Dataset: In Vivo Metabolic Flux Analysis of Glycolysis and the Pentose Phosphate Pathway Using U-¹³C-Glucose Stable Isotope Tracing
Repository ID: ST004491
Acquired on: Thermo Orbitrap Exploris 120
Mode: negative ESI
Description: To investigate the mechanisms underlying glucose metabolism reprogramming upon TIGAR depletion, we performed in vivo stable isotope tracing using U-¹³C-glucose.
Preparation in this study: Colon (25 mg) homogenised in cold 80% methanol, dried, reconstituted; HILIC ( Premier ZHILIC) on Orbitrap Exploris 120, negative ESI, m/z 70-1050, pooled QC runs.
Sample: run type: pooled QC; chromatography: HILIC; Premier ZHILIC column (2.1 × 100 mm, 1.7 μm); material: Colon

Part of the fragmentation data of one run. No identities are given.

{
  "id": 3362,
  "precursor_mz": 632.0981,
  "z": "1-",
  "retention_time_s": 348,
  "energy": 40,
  "peak_list": {"78.9591": 999, "96.9698": 100, "151.8260": 26, "176.9366": 60, "192.0175": 67, "201.0710": 414, "202.0788": 873, "203.0870": 826, "203.1109": 37, "210.0286": 448, "289.9960": 54, "290.0908": 31}
}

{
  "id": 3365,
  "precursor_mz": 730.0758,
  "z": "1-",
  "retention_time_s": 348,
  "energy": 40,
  "peak_list": {"78.9591": 146, "201.0712": 461, "202.0788": 999, "203.0520": 22, "203.0870": 801, "210.0295": 79, "289.9962": 25}
}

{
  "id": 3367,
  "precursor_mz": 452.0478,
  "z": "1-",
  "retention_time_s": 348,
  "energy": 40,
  "peak_list": {"78.9591": 185, "96.9697": 39, "201.0715": 490, "201.0934": 40, "202.0788": 999, "203.0869": 959, "241.0125": 318}
}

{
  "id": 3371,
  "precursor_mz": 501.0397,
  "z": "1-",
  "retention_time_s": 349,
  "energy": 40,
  "peak_list": {"75.0356": 21, "78.9592": 254, "96.9697": 384, "201.0712": 479, "202.0788": 999, "203.0870": 852, "233.8536": 21, "241.0132": 51, "259.0231": 218}
}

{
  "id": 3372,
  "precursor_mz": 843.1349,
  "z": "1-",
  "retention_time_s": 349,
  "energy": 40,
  "peak_list": {"78.9594": 37, "201.0713": 452, "202.0541": 29, "202.0788": 917, "203.0868": 999, "219.0809": 23}
}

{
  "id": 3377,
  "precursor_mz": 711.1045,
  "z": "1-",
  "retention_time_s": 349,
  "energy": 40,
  "peak_list": {"78.9591": 183, "96.9700": 66, "111.0200": 35, "158.9255": 76, "201.0714": 509, "202.0788": 999, "203.0869": 934, "272.9585": 28, "384.9839": 47, "558.2766": 22, "711.1078": 147}
}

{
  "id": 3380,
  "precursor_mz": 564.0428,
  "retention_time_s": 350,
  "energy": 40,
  "peak_list": {"78.9590": 466, "96.9697": 25, "134.0471": 26, "201.0714": 555, "202.0788": 999, "203.0870": 912, "280.9275": 20}
}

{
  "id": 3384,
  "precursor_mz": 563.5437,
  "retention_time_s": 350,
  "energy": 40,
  "peak_list": {"78.9591": 599, "96.9705": 27, "134.0477": 33, "140.0123": 29, "158.9261": 21, "201.0717": 455, "202.0583": 32, "202.0788": 999, "203.0869": 975, "219.0822": 26}
}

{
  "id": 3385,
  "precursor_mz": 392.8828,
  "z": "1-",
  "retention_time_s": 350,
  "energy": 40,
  "peak_list": {"78.9591": 116, "201.0712": 563, "202.0788": 999, "203.0870": 940, "217.8597": 72, "219.0812": 25, "233.8525": 146, "251.8644": 56, "276.8956": 111, "294.9061": 46, "295.8117": 34, "313.8207": 260, "331.8299": 152, "331.8756": 25, "338.8493": 24, "356.8622": 60, "374.8721": 41}
}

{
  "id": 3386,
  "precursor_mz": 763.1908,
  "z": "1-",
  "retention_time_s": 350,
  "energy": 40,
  "peak_list": {"78.9591": 39, "96.9695": 111, "161.0462": 28, "201.0713": 497, "202.0788": 999, "203.0524": 22, "203.0868": 961, "209.7953": 22, "397.8274": 21, "410.0007": 21}
}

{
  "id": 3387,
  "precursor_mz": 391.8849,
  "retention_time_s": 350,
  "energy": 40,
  "peak_list": {"78.9592": 48, "123.9624": 21, "201.0713": 507, "202.0530": 37, "202.0788": 999, "203.0871": 908, "216.8594": 28, "232.8570": 45, "250.8669": 32, "275.8974": 34, "293.9082": 29, "312.8238": 60, "355.8647": 23}
}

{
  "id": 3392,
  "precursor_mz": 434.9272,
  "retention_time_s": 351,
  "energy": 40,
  "peak_list": {"66.8952": 28, "78.9591": 179, "127.9960": 28, "128.1683": 26, "201.0718": 505, "202.0788": 999, "203.0871": 983, "216.8606": 153, "219.0821": 36, "232.8564": 101, "250.8673": 110, "257.8889": 50, "275.8975": 207, "293.9087": 246, "294.8150": 44, "312.8219": 80, "337.8561": 36, "355.8650": 91, "373.8751": 68, "387.8608": 29, "395.9687": 29}
}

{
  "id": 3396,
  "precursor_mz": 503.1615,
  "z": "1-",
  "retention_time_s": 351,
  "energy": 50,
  "peak_list": {"67.0241": 27, "78.9589": 68, "79.8787": 26, "88.0671": 26, "98.1302": 28, "201.0714": 440, "202.0788": 999, "203.0502": 39, "203.0866": 841}
}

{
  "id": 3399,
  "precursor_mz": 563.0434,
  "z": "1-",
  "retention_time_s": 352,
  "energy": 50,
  "peak_list": {"50.0267": 27, "78.9591": 645, "96.9699": 113, "101.1049": 28, "158.9259": 79, "178.9723": 23, "201.0714": 482, "201.8778": 29, "202.0788": 995, "202.1031": 38, "203.0867": 999, "323.0276": 83, "384.9841": 27, "445.0597": 40}
}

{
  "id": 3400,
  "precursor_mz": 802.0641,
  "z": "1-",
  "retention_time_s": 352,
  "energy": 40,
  "peak_list": {"78.9594": 103, "96.9696": 160, "126.0914": 24, "140.0120": 231, "142.1414": 26, "201.0715": 498, "202.0788": 999, "203.0871": 887, "237.9892": 198, "281.0318": 47, "379.0052": 28}
}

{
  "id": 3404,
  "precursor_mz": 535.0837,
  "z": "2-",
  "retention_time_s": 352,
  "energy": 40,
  "peak_list": {"78.9591": 366, "81.8986": 27, "114.3103": 34, "128.0364": 38, "140.5541": 28, "143.0462": 41, "158.9269": 64, "168.0221": 28, "198.7726": 24, "201.0716": 509, "202.0535": 37, "202.0788": 977, "203.0509": 34, "203.0868": 999, "647.0687": 30}
}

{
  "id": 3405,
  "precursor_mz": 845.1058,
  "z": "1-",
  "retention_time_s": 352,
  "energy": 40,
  "peak_list": {"70.0966": 28, "78.9593": 53, "140.0118": 78, "201.0713": 554, "202.0788": 999, "203.0867": 885, "281.0305": 62, "294.2159": 26, "481.1970": 29, "529.5356": 33}
}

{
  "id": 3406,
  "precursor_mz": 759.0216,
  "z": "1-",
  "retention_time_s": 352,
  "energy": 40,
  "peak_list": {"96.9701": 83, "140.0121": 45, "183.8015": 26, "194.9482": 44, "201.0715": 528, "202.0788": 979, "203.0513": 33, "203.0871": 999, "219.0805": 43, "225.7994": 26, "237.9900": 50}
}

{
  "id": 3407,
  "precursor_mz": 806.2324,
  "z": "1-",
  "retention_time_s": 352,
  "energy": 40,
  "peak_list": {"78.9591": 251, "101.0256": 26, "140.0123": 134, "157.7982": 26, "161.0459": 52, "201.0717": 440, "202.0788": 999, "203.0868": 865, "239.7771": 26, "545.1640": 30}
}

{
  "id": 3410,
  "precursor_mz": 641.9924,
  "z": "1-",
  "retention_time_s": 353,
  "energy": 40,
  "peak_list": {"78.9590": 137, "201.0716": 482, "202.0788": 990, "203.0869": 999, "217.8576": 31, "318.9070": 129, "348.9164": 173, "415.9477": 30, "458.9687": 82, "501.9702": 185, "533.6804": 31, "581.9409": 54}
}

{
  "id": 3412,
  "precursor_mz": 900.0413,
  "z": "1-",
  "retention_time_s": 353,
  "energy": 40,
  "peak_list": {"201.0716": 518, "202.0539": 33, "202.0788": 999, "203.0868": 954, "707.7772": 31}
}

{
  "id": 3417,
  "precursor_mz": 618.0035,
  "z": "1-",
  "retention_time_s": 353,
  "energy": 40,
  "peak_list": {"78.9594": 41, "92.0082": 30, "96.9698": 45, "201.0714": 453, "202.0538": 31, "202.0788": 999, "203.0500": 26, "203.0870": 914, "227.8424": 27, "246.9505": 31, "272.8391": 27, "386.2953": 26, "518.9440": 25}
}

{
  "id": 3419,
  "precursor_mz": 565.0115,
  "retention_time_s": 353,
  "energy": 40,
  "peak_list": {"78.9591": 294, "96.9698": 53, "158.9255": 64, "201.0715": 480, "202.0788": 999, "202.1036": 31, "203.0867": 952, "219.0809": 25, "323.0306": 60, "445.0556": 46}
}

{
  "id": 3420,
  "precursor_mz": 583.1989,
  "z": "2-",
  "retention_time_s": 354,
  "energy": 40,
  "peak_list": {"59.0141": 33, "78.9594": 24, "87.0089": 67, "126.0566": 22, "201.0714": 499, "202.0788": 999, "203.0868": 945, "219.0808": 25, "290.0910": 21, "332.6932": 20, "356.4788": 20, "493.1716": 31}
}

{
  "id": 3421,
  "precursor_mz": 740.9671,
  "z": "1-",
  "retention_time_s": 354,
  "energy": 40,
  "peak_list": {"201.0714": 517, "202.0541": 29, "202.0788": 999, "202.1038": 35, "203.0871": 951, "219.0819": 26}
}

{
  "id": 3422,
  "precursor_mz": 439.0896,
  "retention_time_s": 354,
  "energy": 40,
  "peak_list": {"78.9590": 34, "96.9699": 44, "166.8251": 21, "201.0331": 24, "201.0713": 466, "201.0935": 33, "202.0788": 999, "202.1033": 27, "203.0870": 934, "439.0892": 30}
}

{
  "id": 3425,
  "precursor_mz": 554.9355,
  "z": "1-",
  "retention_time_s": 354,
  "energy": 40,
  "peak_list": {"201.0713": 495, "201.0936": 33, "202.0540": 27, "202.0788": 999, "203.0869": 997, "219.0813": 24, "233.8538": 25, "275.8657": 43, "293.8773": 42, "334.8047": 25, "336.9196": 24}
}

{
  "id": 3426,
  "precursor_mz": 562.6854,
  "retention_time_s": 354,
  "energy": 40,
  "peak_list": {"78.9592": 161, "87.0090": 62, "96.9696": 22, "201.0715": 466, "202.0788": 999, "203.0869": 966, "219.0815": 36, "562.6871": 48}
}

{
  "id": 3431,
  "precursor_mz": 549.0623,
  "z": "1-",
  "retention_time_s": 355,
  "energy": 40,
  "peak_list": {"78.9591": 128, "96.9697": 470, "199.0008": 38, "201.0713": 512, "202.0788": 999, "202.1036": 34, "203.0868": 951, "219.0832": 21, "220.2638": 20, "259.0230": 47, "289.0334": 213}
}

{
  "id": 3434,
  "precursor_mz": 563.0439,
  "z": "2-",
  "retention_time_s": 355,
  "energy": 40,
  "peak_list": {"78.9591": 164, "87.0090": 65, "95.4282": 21, "98.0610": 28, "201.0714": 505, "202.0788": 999, "203.0869": 961, "271.8146": 21}
}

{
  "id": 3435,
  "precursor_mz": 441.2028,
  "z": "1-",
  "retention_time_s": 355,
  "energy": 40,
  "peak_list": {"78.9592": 78, "96.9698": 24, "201.0712": 515, "201.0935": 32, "202.0788": 999, "203.0532": 22, "203.0869": 843, "328.9218": 30, "441.2024": 153}
}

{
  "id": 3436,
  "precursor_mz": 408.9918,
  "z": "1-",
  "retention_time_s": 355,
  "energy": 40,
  "peak_list": {"78.9592": 48, "96.9698": 110, "201.0712": 451, "202.0788": 999, "202.1034": 24, "203.0520": 21, "203.0869": 830, "220.0849": 20, "229.8167": 21, "289.0338": 40}
}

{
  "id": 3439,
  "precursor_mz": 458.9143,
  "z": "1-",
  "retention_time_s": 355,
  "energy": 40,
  "peak_list": {"78.9591": 149, "158.9258": 27, "201.0194": 20, "201.0715": 486, "202.0542": 26, "202.0788": 999, "202.1036": 30, "203.0534": 24, "203.0870": 909, "217.8591": 76, "219.0819": 22, "233.8536": 221, "244.8552": 22, "251.8647": 47, "258.8495": 65, "265.9148": 55, "275.8651": 58, "347.8883": 27, "416.9095": 67, "441.9019": 26}
}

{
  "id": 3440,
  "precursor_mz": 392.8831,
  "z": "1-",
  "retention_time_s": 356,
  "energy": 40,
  "peak_list": {"78.9590": 33, "201.0714": 493, "202.0536": 21, "202.0788": 999, "202.1033": 34, "203.0869": 888, "233.8552": 23, "251.8640": 22, "313.8206": 53, "331.8299": 26}
}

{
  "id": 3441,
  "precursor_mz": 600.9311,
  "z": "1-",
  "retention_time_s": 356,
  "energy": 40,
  "peak_list": {"78.9593": 39, "201.0715": 494, "202.0539": 26, "202.0788": 999, "202.1037": 33, "203.0870": 827, "219.0810": 33, "233.8542": 72, "251.8652": 25, "275.8649": 35, "287.9226": 21, "459.9148": 117, "477.9281": 21, "539.8801": 32}
}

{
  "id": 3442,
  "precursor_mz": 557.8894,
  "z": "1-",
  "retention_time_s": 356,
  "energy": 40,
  "peak_list": {"78.9593": 47, "158.9260": 25, "201.0714": 558, "202.0540": 35, "202.0788": 999, "202.1035": 30, "203.0870": 963, "217.8581": 40, "233.8539": 99, "251.8658": 41, "258.8487": 32, "276.8589": 22, "313.8214": 32, "416.9069": 41, "459.9137": 151, "477.9243": 31, "539.8736": 43}
}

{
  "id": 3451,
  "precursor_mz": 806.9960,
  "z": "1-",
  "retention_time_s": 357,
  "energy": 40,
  "peak_list": {"78.9591": 700, "96.9697": 39, "111.0202": 221, "158.9257": 553, "201.0712": 365, "202.0788": 694, "203.0871": 616, "219.0824": 22, "239.0611": 22, "272.9565": 102, "305.0186": 56, "374.8607": 21, "384.9861": 54, "395.2157": 23, "402.9953": 999, "482.9623": 32, "622.8823": 22}
}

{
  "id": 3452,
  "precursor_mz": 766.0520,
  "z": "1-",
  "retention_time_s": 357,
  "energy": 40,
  "peak_list": {"78.9591": 704, "96.9699": 43, "111.0199": 232, "158.9255": 508, "201.0715": 361, "202.0788": 634, "203.0869": 570, "272.9568": 117, "305.0164": 40, "384.9851": 68, "402.9949": 999, "403.0630": 40, "587.6828": 22, "624.8106": 22, "760.3394": 21}
}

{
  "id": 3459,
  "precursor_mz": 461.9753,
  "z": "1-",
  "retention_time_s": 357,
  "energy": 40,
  "peak_list": {"78.9591": 243, "178.8852": 58, "179.8926": 33, "180.8999": 97, "196.8949": 999, "201.0713": 230, "202.0788": 552, "203.0868": 524, "274.9059": 35, "461.9772": 98}
}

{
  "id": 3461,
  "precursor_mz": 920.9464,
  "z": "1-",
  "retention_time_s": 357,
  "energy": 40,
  "peak_list": {"78.9593": 108, "101.9588": 32, "201.0714": 514, "201.0934": 41, "202.0788": 999, "203.0869": 868, "276.0603": 30, "337.0652": 31, "366.8955": 40, "400.0219": 35, "480.9245": 63, "498.9360": 220}
}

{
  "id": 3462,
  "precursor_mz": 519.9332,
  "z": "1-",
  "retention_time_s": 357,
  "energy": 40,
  "peak_list": {"69.0972": 31, "78.9592": 126, "201.0720": 447, "202.0788": 999, "202.1033": 35, "203.0870": 812, "233.8543": 133, "275.8647": 43, "331.2090": 30, "334.9159": 36, "370.8435": 28, "375.9873": 29, "459.9171": 179, "477.9207": 37}
}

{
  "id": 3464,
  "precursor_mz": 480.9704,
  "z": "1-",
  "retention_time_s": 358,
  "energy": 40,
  "peak_list": {"56.9347": 30, "78.9590": 382, "127.9938": 36, "158.9257": 83, "201.0715": 508, "202.0788": 999, "203.0871": 886, "236.9029": 44, "247.2385": 29, "356.6517": 36, "444.9521": 311}
}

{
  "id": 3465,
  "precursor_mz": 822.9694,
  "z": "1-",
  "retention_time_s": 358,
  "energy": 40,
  "peak_list": {"60.9608": 27, "77.9299": 30, "78.9594": 120, "99.0189": 32, "201.0713": 523, "202.0788": 999, "203.0871": 959, "366.8909": 44, "480.9217": 57, "498.9362": 206}
}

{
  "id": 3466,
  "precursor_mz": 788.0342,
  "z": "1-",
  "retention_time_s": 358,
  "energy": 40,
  "peak_list": {"61.8966": 32, "78.9589": 170, "111.0197": 71, "158.9255": 94, "201.0715": 471, "202.0788": 976, "203.0866": 999, "205.9063": 30, "213.7947": 33, "402.9933": 176, "558.3148": 37, "584.9617": 31}
}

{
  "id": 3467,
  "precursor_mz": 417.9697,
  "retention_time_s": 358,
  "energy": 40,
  "peak_list": {"78.9591": 345, "201.0714": 468, "202.0788": 999, "203.0867": 990, "267.9174": 35, "285.9292": 92, "303.9390": 239, "343.9317": 33, "412.1953": 33, "417.9677": 50}
}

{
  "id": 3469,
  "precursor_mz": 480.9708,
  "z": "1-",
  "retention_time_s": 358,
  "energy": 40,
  "peak_list": {"78.9590": 620, "80.9887": 31, "100.9687": 27, "150.0423": 101, "198.9171": 35, "201.0715": 452, "202.0788": 999, "203.0869": 844, "211.0014": 32, "282.0836": 33, "362.0521": 167, "384.0328": 177, "445.9572": 49}
}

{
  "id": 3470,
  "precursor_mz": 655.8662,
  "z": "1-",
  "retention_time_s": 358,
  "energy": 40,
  "peak_list": {"50.9515": 31, "103.0387": 28, "201.0716": 414, "202.0788": 999, "203.0869": 856, "233.8530": 66, "347.8890": 35, "358.4138": 27, "459.9096": 64, "557.8892": 47}
}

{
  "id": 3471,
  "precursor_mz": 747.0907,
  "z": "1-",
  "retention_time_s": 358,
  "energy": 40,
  "peak_list": {"78.9591": 182, "149.8556": 27, "155.0505": 28, "164.1902": 31, "201.0714": 451, "202.0788": 999, "203.0870": 937, "211.0012": 32, "362.0527": 41, "393.1324": 30, "464.0034": 58}
}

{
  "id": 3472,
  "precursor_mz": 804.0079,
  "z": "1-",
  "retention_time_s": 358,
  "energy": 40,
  "peak_list": {"78.9594": 90, "113.0656": 37, "126.0737": 35, "140.9683": 35, "201.0717": 498, "202.0788": 998, "203.0869": 999, "403.0026": 40}
}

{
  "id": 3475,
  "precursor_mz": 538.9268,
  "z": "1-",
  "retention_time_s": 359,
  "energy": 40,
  "peak_list": {"78.9593": 123, "97.0888": 31, "201.0713": 473, "202.0788": 999, "203.0869": 946, "204.7765": 31, "429.8397": 33}
}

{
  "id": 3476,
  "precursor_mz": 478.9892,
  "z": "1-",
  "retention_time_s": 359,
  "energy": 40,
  "peak_list": {"78.9591": 107, "129.9657": 33, "201.0718": 450, "202.0788": 999, "203.0872": 875, "256.0059": 36, "304.9376": 66, "418.9702": 77}
}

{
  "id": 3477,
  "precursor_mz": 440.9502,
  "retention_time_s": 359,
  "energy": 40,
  "peak_list": {"78.9589": 187, "96.9700": 45, "135.9148": 31, "201.0711": 406, "202.0569": 22, "202.0788": 999, "203.0867": 929, "328.9236": 45, "343.9923": 35, "423.0122": 37, "438.0755": 29, "440.9500": 36}
}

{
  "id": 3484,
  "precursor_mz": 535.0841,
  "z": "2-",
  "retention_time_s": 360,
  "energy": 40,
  "peak_list": {"55.1848": 31, "55.5181": 35, "59.0138": 30, "62.7704": 29, "68.9638": 27, "77.7773": 29, "78.9593": 91, "81.9847": 31, "90.9929": 29, "100.4936": 32, "119.1815": 28, "201.0715": 460, "202.0544": 42, "202.0788": 999, "203.0870": 848, "215.2927": 28, "219.0848": 29, "334.6490": 30, "347.6716": 33, "426.6145": 30, "649.6393": 30}
}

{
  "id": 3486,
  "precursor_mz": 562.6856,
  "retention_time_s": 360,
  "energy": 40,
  "peak_list": {"78.9592": 138, "201.0713": 455, "202.0788": 999, "203.0871": 837, "261.1335": 28, "313.8195": 37, "432.1496": 35, "532.5153": 30}
}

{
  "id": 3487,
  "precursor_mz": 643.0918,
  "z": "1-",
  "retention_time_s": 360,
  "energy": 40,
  "peak_list": {"78.9591": 64, "129.1630": 33, "201.0714": 479, "202.0788": 999, "203.0870": 880, "233.8524": 53, "362.0515": 51, "606.8015": 34}
}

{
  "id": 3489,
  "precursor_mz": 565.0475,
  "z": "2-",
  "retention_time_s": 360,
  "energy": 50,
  "peak_list": {"50.3047": 33, "60.2987": 30, "61.2261": 29, "78.9593": 140, "82.1653": 30, "89.8181": 29, "140.5023": 32, "151.9718": 29, "201.0715": 548, "202.0788": 999, "203.0871": 993, "216.2986": 34, "479.0370": 36, "687.6929": 32, "1055.4756": 31, "1109.5038": 33}
}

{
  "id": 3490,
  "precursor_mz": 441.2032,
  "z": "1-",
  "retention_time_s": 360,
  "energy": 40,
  "peak_list": {"78.9594": 73, "107.0948": 34, "201.0713": 537, "202.0788": 999, "203.0869": 885, "254.1551": 35, "441.2033": 320}
}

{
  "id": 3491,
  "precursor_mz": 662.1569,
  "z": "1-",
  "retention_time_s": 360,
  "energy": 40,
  "peak_list": {"78.9588": 145, "96.9704": 41, "201.0713": 510, "202.0788": 999, "203.0868": 899, "308.6881": 31, "389.0584": 50, "659.9575": 33, "662.1554": 68}
}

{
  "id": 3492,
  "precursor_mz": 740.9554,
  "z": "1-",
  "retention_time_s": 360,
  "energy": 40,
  "peak_list": {"124.8871": 34, "159.0746": 29, "181.8222": 28, "201.0716": 497, "202.0788": 999, "203.0871": 882, "683.4828": 33}
}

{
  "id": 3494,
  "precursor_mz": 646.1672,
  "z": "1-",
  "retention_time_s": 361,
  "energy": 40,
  "peak_list": {"59.0140": 44, "78.9591": 303, "96.9697": 812, "122.9851": 58, "167.8850": 28, "201.0717": 433, "202.0788": 999, "203.0870": 877, "223.9381": 31, "241.9009": 28, "280.0357": 130, "425.8125": 28, "471.3395": 28}
}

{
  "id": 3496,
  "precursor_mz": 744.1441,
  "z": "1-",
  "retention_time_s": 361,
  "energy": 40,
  "peak_list": {"59.8928": 32, "78.9593": 118, "96.9696": 505, "129.0949": 28, "136.8692": 28, "176.9359": 59, "194.9474": 127, "201.0713": 460, "202.0788": 999, "203.0866": 932, "280.0360": 81, "624.4797": 32}
}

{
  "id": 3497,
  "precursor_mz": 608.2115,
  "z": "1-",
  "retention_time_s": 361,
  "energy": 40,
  "peak_list": {"59.0139": 187, "78.9590": 230, "119.8811": 33, "168.0439": 164, "201.0717": 421, "202.0788": 999, "203.0525": 29, "203.0872": 889, "242.0795": 70}
}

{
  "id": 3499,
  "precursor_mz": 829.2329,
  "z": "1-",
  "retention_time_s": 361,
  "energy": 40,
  "peak_list": {"58.9682": 31, "59.0142": 31, "78.9592": 318, "96.9697": 999, "122.9857": 39, "201.0717": 447, "202.0788": 883, "202.1032": 40, "203.0871": 808, "280.0351": 347, "455.0308": 28, "537.8947": 33}
}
